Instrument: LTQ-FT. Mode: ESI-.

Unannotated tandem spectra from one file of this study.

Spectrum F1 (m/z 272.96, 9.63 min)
(114.93,60), (158.90,999), (199.07,27), (228.92,248)

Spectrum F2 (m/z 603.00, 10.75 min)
(211.05,40), (214.91,29), (241.14,52), (323.11,999), (329.01,79)
(334.14,31), (359.12,54), (377.10,137), (423.05,39), (440.21,80)
(441.14,477), (470.11,143), (483.11,313), (488.14,27), (491.17,31)
(542.09,26), (560.20,677), (585.17,174)

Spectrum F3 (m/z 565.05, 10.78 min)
(211.07,37), (323.10,999), (324.15,97), (385.12,30), (403.15,21)

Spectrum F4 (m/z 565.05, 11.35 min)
(211.03,36), (323.09,999), (385.16,41), (403.11,38)

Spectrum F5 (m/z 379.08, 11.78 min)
(178.98,23), (217.07,52), (341.22,999), (342.19,354), (343.17,80)

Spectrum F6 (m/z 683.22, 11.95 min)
(339.25,29), (340.61,109), (341.24,999), (683.18,232)

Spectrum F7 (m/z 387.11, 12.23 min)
(341.16,999)

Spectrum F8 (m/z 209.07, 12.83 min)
(84.93,102), (86.94,163), (96.97,32), (98.88,66), (110.95,130)
(114.84,50), (128.91,999), (141.04,106), (159.02,458), (190.86,23)

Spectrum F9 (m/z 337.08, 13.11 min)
(277.15,999)

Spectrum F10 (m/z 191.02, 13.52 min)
(110.87,999), (128.93,22), (172.93,176)

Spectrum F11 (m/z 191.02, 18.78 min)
(110.86,999), (129.00,27), (172.96,191)

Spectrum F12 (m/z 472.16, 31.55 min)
(300.25,454), (343.17,167), (385.27,84), (386.34,29), (404.27,999)
(411.35,96), (429.30,140), (454.25,109)

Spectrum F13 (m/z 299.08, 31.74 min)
(93.01,42), (112.96,39), (136.94,999), (138.02,73), (151.05,65)
(178.96,781), (180.02,86), (209.04,221), (210.06,37), (239.02,891)
(240.14,118)

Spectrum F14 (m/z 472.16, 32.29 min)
(300.17,476), (301.24,72), (343.14,198), (344.20,27), (385.21,87)
(386.30,51), (404.27,999), (405.22,251), (411.22,123), (412.29,30)
(429.30,162), (430.35,40), (454.22,164), (455.38,39)

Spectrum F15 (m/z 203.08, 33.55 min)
(115.92,386), (142.00,141), (159.01,999), (185.95,108)

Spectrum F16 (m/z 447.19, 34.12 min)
(132.92,999), (178.88,37), (221.16,24), (294.88,177), (401.18,558)

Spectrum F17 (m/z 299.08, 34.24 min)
(92.97,22), (136.94,999)

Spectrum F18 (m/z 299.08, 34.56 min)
(92.95,23), (136.90,999)

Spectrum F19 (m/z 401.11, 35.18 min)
(193.04,943), (355.19,999)

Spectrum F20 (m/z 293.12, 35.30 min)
(84.87,23), (88.84,27), (100.94,58), (113.01,56), (118.97,43)
(130.93,999), (132.03,71), (142.89,29), (173.04,56), (178.98,24)

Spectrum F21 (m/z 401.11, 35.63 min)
(193.01,999), (355.16,962)

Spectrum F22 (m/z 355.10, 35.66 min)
(149.08,24), (178.05,27), (192.98,999)

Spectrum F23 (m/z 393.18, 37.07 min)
(161.07,20), (261.14,47), (347.19,999)

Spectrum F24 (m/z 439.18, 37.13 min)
(393.28,999), (394.29,128)

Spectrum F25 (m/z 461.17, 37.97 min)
(146.94,999), (308.86,120), (415.22,161)

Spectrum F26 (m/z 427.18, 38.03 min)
(381.24,999)

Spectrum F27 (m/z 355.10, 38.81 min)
(134.08,63), (149.09,22), (160.01,72), (174.99,556), (191.14,42)
(193.03,999), (201.98,26), (217.02,671), (235.11,108), (247.02,30)
(265.16,44), (295.08,100)

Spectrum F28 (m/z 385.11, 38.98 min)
(148.98,28), (164.07,91), (179.07,22), (189.97,85), (205.00,790)
(221.10,42), (223.11,999), (231.91,31), (247.08,640), (265.10,129)
(277.00,28), (295.15,47), (325.13,88), (367.17,29)

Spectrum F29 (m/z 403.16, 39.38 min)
(197.16,216), (223.00,83), (241.10,999), (283.16,121), (313.14,34)
(343.17,117), (357.26,59), (385.24,43)

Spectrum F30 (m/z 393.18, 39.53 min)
(347.20,999)

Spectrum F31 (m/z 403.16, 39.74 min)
(197.10,158), (241.12,999), (242.08,26)

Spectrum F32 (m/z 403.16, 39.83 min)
(197.09,165), (241.11,999)

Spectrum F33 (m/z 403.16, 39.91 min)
(197.18,174), (241.18,999)

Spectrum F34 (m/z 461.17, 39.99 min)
(148.84,24), (415.19,999), (416.27,91)

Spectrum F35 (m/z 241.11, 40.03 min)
(181.09,23), (197.10,999), (223.10,22)

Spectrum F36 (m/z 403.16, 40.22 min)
(197.09,172), (198.16,30), (241.10,999), (242.19,145)

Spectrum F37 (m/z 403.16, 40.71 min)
(197.17,174), (223.10,27), (241.10,900), (283.21,138), (313.14,106)
(343.15,999)

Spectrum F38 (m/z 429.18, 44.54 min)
(187.11,29), (223.12,429), (249.16,36), (267.14,999), (369.28,25)

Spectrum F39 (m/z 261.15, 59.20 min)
(243.14,999), (245.16,30)

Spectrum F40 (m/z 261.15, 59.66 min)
(243.14,999), (245.11,29)

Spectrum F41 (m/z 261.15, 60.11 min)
(243.14,999)

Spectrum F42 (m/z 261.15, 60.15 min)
(243.14,999), (245.19,28)

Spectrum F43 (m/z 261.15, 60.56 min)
(243.14,999), (245.17,30)

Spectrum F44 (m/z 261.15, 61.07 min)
(243.15,999), (245.18,27)

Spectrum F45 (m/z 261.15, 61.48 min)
(243.14,999), (245.20,34)

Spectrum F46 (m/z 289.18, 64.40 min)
(245.07,46), (271.16,999), (273.23,41)

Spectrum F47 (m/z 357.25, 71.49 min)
(185.01,20), (201.02,30), (241.29,32), (243.19,35), (259.15,34)
(263.39,21), (271.32,29), (285.26,44), (297.44,32), (299.35,35)
(311.06,21), (313.15,92), (321.41,30), (323.35,51), (339.26,999)
(341.34,133)

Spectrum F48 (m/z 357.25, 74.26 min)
(215.25,26), (229.25,40), (255.27,31), (271.30,29), (285.40,25)
(297.20,53), (311.36,27), (313.20,31), (321.22,27), (323.30,79)
(339.24,999), (341.33,151)

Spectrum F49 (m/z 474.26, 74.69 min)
(277.26,999), (278.30,200)

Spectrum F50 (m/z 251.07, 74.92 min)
(94.92,13), (133.91,14), (149.07,38), (152.07,14), (167.11,11)
(189.15,16), (192.20,18), (205.21,13), (206.45,38), (207.19,149)
(208.09,54), (209.16,48), (222.22,46), (223.07,185), (231.00,12)
(233.02,82), (235.15,14), (251.07,999)

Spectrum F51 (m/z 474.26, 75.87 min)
(196.04,22), (277.28,999)

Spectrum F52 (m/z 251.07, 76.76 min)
(122.05,21), (127.12,17), (135.13,20), (155.01,17), (163.00,21)
(179.18,32), (181.06,24), (183.05,45), (191.31,24), (207.13,224)
(208.12,161), (209.24,260), (210.17,33), (213.29,24), (223.12,85)
(224.29,28), (233.28,102), (251.06,999)

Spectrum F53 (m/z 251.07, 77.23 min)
(88.89,34), (138.91,48), (148.88,34), (152.06,31), (160.75,68)
(179.42,27), (183.23,60), (190.09,44), (191.10,47), (207.17,253)
(208.18,90), (209.34,148), (220.56,26), (221.56,72), (222.22,102)
(223.27,111), (233.14,109), (251.08,999)

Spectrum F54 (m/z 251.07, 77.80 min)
(105.00,27), (137.00,137), (141.14,44), (144.59,50), (149.01,58)
(152.91,39), (164.99,34), (195.16,109), (206.18,37), (207.13,335)
(208.13,71), (209.18,268), (222.18,95), (223.06,271), (231.90,48)
(233.22,228), (235.03,27), (251.08,999)

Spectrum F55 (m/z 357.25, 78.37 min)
(227.19,25), (241.20,20), (243.21,28), (255.29,37), (271.09,43)
(285.30,42), (299.20,22), (311.19,31), (313.26,70), (323.41,128)
(339.24,999), (339.98,28), (341.35,127)

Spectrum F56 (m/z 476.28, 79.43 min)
(279.24,999), (280.34,294)

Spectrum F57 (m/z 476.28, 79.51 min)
(279.29,999), (280.30,186)

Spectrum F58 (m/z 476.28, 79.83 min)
(279.24,999)

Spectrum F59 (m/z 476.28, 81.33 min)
(279.34,999)

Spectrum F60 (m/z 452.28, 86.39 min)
(255.25,999)

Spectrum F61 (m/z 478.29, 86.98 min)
(281.36,999)

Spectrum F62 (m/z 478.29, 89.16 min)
(281.29,999)

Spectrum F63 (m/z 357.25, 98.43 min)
(185.11,30), (187.09,57), (203.09,23), (214.98,24), (263.42,39)
(269.07,36), (295.35,41), (297.39,27), (313.29,37), (321.33,27)
(323.26,52), (325.51,26), (339.25,999), (341.45,196)

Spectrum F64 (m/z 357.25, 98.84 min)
(171.10,31), (172.97,25), (185.06,25), (263.23,35), (271.22,26)
(293.41,24), (297.41,30), (299.31,31), (313.15,30), (323.43,24)
(339.26,999), (341.28,222)

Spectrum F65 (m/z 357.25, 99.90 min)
(263.34,44), (297.35,33), (299.31,51), (313.47,37), (321.32,36)
(323.22,34), (339.25,999), (340.33,33), (341.40,197), (348.83,22)
